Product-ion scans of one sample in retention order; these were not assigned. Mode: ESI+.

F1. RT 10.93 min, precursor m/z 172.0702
111.115	7
130.060	100
131.061	13
172.070	36

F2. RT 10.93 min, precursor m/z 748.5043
158.963	7
166.134	5
365.145	6
413.162	5
615.582	6
623.354	5
725.345	7
725.508	38
725.844	39
726.164	38
726.229	8
726.505	31
726.852	9
727.193	5
729.830	7
744.090	5
744.500	60
744.576	6
744.832	100
745.109	6
745.172	47
745.509	36
745.593	13
745.840	20
746.194	7
746.521	11
746.590	6
748.504	13

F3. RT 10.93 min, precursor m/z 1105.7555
87.041	17
106.964	12
164.919	12
252.880	10
270.968	11
337.108	11
498.912	12
531.110	12
765.506	10
770.713	11
792.000	10
893.629	22
901.616	11
902.124	14
1019.206	12
1049.568	11
1054.093	17
1076.254	11
1076.738	11
1077.790	13
1082.760	13
1101.304	11
1102.274	42
1102.792	27
1103.281	29
1103.763	13
1103.996	10
1105.765	100

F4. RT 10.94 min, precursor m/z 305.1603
113.064	5
134.975	5
158.970	2
167.926	3
212.235	3
285.027	2
303.161	3
305.158	100

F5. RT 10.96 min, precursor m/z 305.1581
90.974	2
91.056	2
212.229	2
213.047	2
285.070	2
299.995	1
303.106	4
303.139	5
305.156	100

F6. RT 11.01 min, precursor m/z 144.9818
121.966	100
131.961	12
144.981	29

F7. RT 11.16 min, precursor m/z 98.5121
77.000	3
86.005	4
87.004	100
87.113	2
88.010	3
88.024	4
89.100	4
90.947	7
95.012	7
96.010	97
97.010	26

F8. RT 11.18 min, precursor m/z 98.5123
84.944	3
87.004	100
88.012	5
89.952	2
90.948	4
95.014	5
95.862	3
95.986	3
96.009	88
97.009	19

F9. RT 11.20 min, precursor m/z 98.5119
78.000	11
79.017	4
80.972	8
86.006	6
86.923	3
86.965	3
87.005	88
87.086	2
90.932	4
90.945	3
95.013	11
96.009	100
97.009	6

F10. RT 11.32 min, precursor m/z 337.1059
98.983	6
109.099	1
118.923	2
140.999	1
232.873	2
248.906	1
250.882	4
267.882	1
268.890	3
270.887	2
272.860	2
284.890	1
287.888	2
288.903	2
293.885	1
294.817	2
297.275	1
303.841	1
308.869	1
311.845	1
312.840	5
312.929	1
314.870	3
330.849	30
331.852	2
332.886	3
335.175	1
337.104	100

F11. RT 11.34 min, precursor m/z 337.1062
98.984	8
99.018	2
139.987	1
151.102	1
211.939	2
218.814	1
226.885	1
228.032	1
250.881	2
267.885	2
268.891	4
270.740	2
271.004	2
273.996	1
280.861	2
290.896	1
291.128	2
296.912	2
301.899	2
302.363	1
312.834	6
314.386	1
317.217	2
317.361	1
321.396	1
324.898	1
330.846	13
337.104	100

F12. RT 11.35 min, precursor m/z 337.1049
98.985	8
99.042	1
133.086	1
211.127	1
238.901	1
266.921	1
268.880	1
277.866	1
281.874	1
282.882	2
285.926	1
288.912	1
292.873	2
295.884	1
296.868	2
309.368	1
310.365	1
312.837	3
314.877	3
315.880	2
317.220	2
319.917	1
320.905	1
324.854	1
326.382	2
330.847	21
332.856	1
337.106	100

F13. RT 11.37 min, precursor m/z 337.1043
98.983	2
136.931	1
175.840	1
222.944	1
237.138	1
248.852	1
250.842	1
250.881	1
251.022	2
254.889	1
268.891	3
293.862	1
293.892	1
294.822	1
296.363	1
296.881	1
298.372	1
303.906	2
309.898	1
312.835	6
314.148	1
314.879	1
324.857	1
329.847	2
330.847	10
331.819	2
332.854	1
337.105	100

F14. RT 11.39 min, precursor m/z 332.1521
105.032	3
136.931	2
149.060	100
150.061	13
232.868	2
250.881	4
268.893	11
283.094	2
286.905	3

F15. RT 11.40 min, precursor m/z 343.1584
100.985	2
105.032	30
118.962	2
133.962	2
142.022	3
163.074	100
164.080	12
166.005	2
175.918	2
240.853	2
244.850	3
245.807	2
246.839	2
248.902	3
250.936	3
281.011	3
287.865	3
288.822	2
297.927	3
299.375	3
301.377	3
302.857	3
305.895	3
308.885	3
316.051	2
318.899	4
336.862	2
341.274	2

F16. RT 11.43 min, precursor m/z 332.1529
105.034	10
149.002	2
149.059	100
150.060	14
260.871	2
268.888	3
286.899	4
309.919	2
315.118	2

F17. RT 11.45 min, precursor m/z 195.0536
85.945	27
111.010	14
119.951	10
131.951	17
135.043	33
136.933	31
151.074	12
153.950	13
154.940	19
170.911	25
172.956	45
175.924	13
177.962	19
188.927	100
189.946	14
190.909	12
190.965	22

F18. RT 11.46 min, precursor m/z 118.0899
94.945	63
106.017	100

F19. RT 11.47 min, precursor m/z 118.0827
76.931	13
79.000	4
94.942	11
118.086	100

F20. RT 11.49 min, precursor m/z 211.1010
81.074	5
95.051	5
105.032	38
148.094	8
149.059	100
149.131	5
152.016	9
152.902	5
168.967	5
170.917	5
175.922	5
183.937	8
186.966	7
188.923	13
191.924	5
197.014	4
203.099	4
205.930	12

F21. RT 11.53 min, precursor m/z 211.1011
85.103	6
105.033	29
109.096	6
129.966	6
132.962	5
149.061	100
150.061	17
158.988	5
169.039	6
170.911	3
170.969	5
182.936	6
188.925	12
192.096	5
198.944	5
205.929	4
206.932	5
211.098	9

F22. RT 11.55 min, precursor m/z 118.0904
76.932	86
85.942	51
94.938	54
115.025	100

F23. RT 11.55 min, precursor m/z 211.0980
105.034	52
107.086	8
147.077	6
149.013	8
149.034	11
149.060	100
150.058	7
170.918	9
176.924	7
181.955	10
188.923	24
191.942	6
193.931	13
204.952	9
211.099	5

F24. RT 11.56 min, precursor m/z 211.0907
105.034	26
106.036	5
118.920	6
123.044	8
142.982	6
149.060	100
158.007	4
165.097	5
170.912	5
175.922	9
176.099	4
179.000	6
181.945	6
188.925	22
193.926	11

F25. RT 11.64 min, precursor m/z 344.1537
105.034	19
163.076	100
163.134	2
164.078	19
270.838	2
293.351	3
300.878	2
326.877	2
339.377	2

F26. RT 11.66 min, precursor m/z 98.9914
74.942	5
82.997	6
84.947	5
87.004	56
90.945	7
96.009	100

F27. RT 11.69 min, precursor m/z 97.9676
86.008	20
86.030	16
87.004	100
96.007	86

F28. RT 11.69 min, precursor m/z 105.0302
77.039	13
90.004	8
105.033	100

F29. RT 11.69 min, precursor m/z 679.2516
293.823	8
337.104	76
338.100	15
365.042	6
365.138	100
366.134	12
367.161	9
407.000	9
457.746	8
466.933	10
476.246	8
490.759	6
499.264	6
501.466	6
506.834	6
516.920	6
521.690	8
533.720	7
537.580	6
570.253	7
598.684	7
610.196	7
614.807	6
618.374	7
618.891	9
624.657	8
636.939	6
648.637	9

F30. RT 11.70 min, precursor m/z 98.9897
87.005	100
87.121	16
90.946	23
95.945	9
96.009	46
96.050	13

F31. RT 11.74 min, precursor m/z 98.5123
87.004	100
90.947	17
95.010	14
96.009	90

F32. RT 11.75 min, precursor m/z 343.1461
105.033	29
133.064	3
135.041	3
141.053	4
145.063	2
149.055	3
163.075	100
164.077	10
213.948	4
244.069	3
256.944	3
258.944	2
275.905	3
280.854	3
283.021	2
293.005	3
303.895	2
306.858	2
322.993	4
336.121	4
341.254	3

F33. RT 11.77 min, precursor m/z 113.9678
90.947	100
98.005	8
100.944	16
108.957	19

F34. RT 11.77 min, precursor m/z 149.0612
77.039	1
104.006	1
105.034	17
106.041	1
125.002	1
126.996	1
132.002	1
149.060	100

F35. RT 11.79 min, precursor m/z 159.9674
97.025	8
97.969	21
113.960	27
114.971	20
115.975	10
117.945	5
125.004	10
131.976	24
135.953	13
136.952	8
141.095	8
141.932	6
141.960	26
143.996	6
146.958	11
147.963	6
153.957	6
159.969	100

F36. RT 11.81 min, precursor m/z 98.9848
74.937	6
77.997	14
87.003	36
90.946	4
96.010	23
98.984	100

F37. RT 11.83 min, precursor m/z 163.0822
105.011	11
105.033	100
115.968	13
118.966	8
144.992	14

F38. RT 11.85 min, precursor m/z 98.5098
80.971	4
87.005	93
96.009	100
97.007	13

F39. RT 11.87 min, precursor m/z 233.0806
105.007	8
105.031	12
148.969	6
150.986	6
153.984	6
161.974	6
164.077	6
170.912	5
180.910	4
190.952	6
197.011	18
201.005	7
208.051	6
209.046	8
210.932	6
215.024	10
217.115	8
233.079	100

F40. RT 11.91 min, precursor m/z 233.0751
85.944	18
105.034	100
122.959	10
155.972	13
170.913	18
179.003	16
186.935	10
192.971	10
197.010	16
199.936	16
201.930	18
210.937	46
211.940	27
212.938	18
215.016	25
218.046	18
226.899	16
228.099	15
228.913	16
229.945	18

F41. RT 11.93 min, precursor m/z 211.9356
84.959	9
101.962	4
105.034	45
123.044	5
139.076	6
149.060	100
149.933	5
150.060	7
151.064	6
151.112	5
167.925	5
170.914	18
174.993	7
186.933	7
188.929	6
193.922	7

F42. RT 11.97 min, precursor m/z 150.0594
99.005	8
104.957	9
105.033	71
106.036	12
111.036	7
123.975	10
126.970	8
150.063	100

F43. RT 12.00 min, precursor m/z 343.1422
105.033	16
106.026	4
126.103	4
163.076	100
164.079	14
180.121	6
208.859	4
236.930	3
239.078	4
264.949	4
274.923	4
281.922	4
287.103	4
287.280	7
299.362	4
299.886	5
300.883	4
304.359	5
305.158	3
315.908	5
318.892	4
321.377	7
322.212	8
324.873	6
326.850	3
328.352	4
328.884	4

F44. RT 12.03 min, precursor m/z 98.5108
78.001	18
80.973	12
86.007	15
86.989	16
87.005	100
90.948	14
96.008	62
97.010	24

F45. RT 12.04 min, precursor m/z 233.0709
105.036	46
121.065	32
137.118	33
179.009	28
193.926	33
197.012	30
199.024	36
201.018	30
208.947	32
209.066	38
210.927	67
211.938	100
216.031	29
216.063	28
217.151	28
217.937	43

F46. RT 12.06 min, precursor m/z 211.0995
85.007	7
101.057	5
105.032	51
106.040	4
123.044	8
132.974	7
149.029	5
149.059	100
150.057	20
151.075	8
152.904	11
154.953	5
157.003	5
159.958	7
162.899	7
170.912	7
176.970	5
182.913	7
187.083	8
188.925	21
193.132	9
193.934	9

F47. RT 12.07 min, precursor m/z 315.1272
105.033	12
149.059	100
150.064	11

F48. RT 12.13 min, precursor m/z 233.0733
77.041	29
105.030	100
144.960	27
155.043	44
173.982	29
185.939	29
186.982	27
187.965	45
193.926	62
195.223	47
197.015	44
207.962	27
208.934	37
209.063	33
211.943	77
215.022	82
216.027	30

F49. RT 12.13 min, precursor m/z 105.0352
77.038	18
95.055	15
105.032	100

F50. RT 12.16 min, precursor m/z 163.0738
95.011	6
104.926	7
105.034	52
117.982	5
119.973	9
120.000	5
131.974	4
135.046	4
136.968	4
140.986	4
163.076	100

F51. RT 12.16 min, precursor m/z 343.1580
105.032	50
105.119	3
138.966	4
149.066	6
163.075	100
163.197	3
164.080	26
165.081	4
212.992	3
246.984	3
249.874	3
256.932	2
268.311	3
273.011	3
276.857	4
284.829	4
286.875	5
288.360	5
289.897	4
295.883	3
298.886	3
300.864	3
314.064	3
314.896	3
325.210	4
332.868	2
334.890	3
341.182	3

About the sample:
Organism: Homo sapiens
Mass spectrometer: maXis
Sample: material: feces
Data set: Danone fermentation study
